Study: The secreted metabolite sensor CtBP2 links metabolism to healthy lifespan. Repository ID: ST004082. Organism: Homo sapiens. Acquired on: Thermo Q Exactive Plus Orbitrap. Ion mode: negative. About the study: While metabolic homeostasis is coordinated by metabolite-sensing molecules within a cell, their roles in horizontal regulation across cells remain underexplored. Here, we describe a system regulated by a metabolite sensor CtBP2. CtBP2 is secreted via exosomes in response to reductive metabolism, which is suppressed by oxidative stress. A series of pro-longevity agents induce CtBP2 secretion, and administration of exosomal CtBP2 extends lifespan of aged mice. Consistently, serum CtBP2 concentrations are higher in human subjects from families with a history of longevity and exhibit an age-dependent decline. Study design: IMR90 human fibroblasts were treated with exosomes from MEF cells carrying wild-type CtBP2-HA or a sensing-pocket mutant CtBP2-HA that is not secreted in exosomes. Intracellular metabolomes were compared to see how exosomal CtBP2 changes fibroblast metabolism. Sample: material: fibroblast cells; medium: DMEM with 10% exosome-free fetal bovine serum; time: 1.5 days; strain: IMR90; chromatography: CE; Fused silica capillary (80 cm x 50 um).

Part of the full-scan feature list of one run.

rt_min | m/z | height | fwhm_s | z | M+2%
7.08 | 923.244 | 8.6e3 | 3 | - | -
7.08 | 809.614 | 6.8e3 | 4 | - | -
7.08 | 851.660 | 5.6e3 | 4 | - | -
7.08 | 802.670 | 4.8e3 | 2 | - | -
7.09 | 272.088 | 1.8e5 | 5 | 1 | 2
7.09 | 152.534 | 9.3e4 | 3 | 2 | -
7.09 | 307.073 | 7.3e4 | 4 | - | -
7.09 | 288.066 | 3.9e4 | 5 | 1 | -
7.09 | 254.078 | 2.2e4 | 5 | - | -
7.09 | 766.703 | 1.9e4 | 3 | 2 | -
7.09 | 228.099 | 9.8e3 | 4 | - | -
7.09 | 696.030 | 6.1e3 | 7 | - | -
7.09 | 309.069 | 5.9e3 | 2 | - | -
7.09 | 711.136 | 3.0e5 | 5 | 1 | 7
7.09 | 78.959 | 2.7e5 | 3 | - | -
7.09 | 920.244 | 1.8e5 | 3 | 1 | 12
7.09 | 815.690 | 8.3e4 | 3 | 2 | -
7.09 | 1018.221 | 6.4e4 | 4 | 1 | 25
7.09 | 682.014 | 6.1e4 | 5 | 1 | -
7.09 | 864.680 | 6.0e4 | 3 | 2 | -
7.09 | 307.076 | 4.8e4 | 4 | - | -
7.09 | 969.233 | 4.7e4 | 3 | 2 | -
7.09 | 920.745 | 4.6e4 | 2 | 2 | -
7.09 | 760.126 | 3.0e4 | 4 | - | -
7.09 | 76.520 | 2.7e4 | 4 | - | -
7.09 | 913.667 | 2.5e4 | 4 | 2 | -
7.09 | 1018.722 | 2.1e4 | 3 | 2 | -
7.09 | 711.638 | 1.3e4 | 3 | - | -
7.09 | 128.035 | 9.2e3 | 3 | - | -
7.09 | 222.077 | 6.8e3 | 3 | - | -
7.09 | 405.050 | 6.3e3 | 5 | - | -
7.09 | 160.007 | 5.5e3 | 4 | - | -
7.09 | 233.078 | 4.7e3 | 6 | - | -
7.10 | 635.142 | 1.2e4 | 4 | - | -
7.10 | 110.985 | 9.1e3 | 112 | - | -
7.10 | 963.158 | 6.9e3 | 4 | 2 | -
7.10 | 256.236 | 6.0e3 | 31 | - | -
7.11 | 261.109 | 6.5e4 | 3 | 1 | -
7.11 | 907.090 | 2.0e4 | 2 | - | -
7.11 | 704.560 | 1.2e4 | 3 | - | -
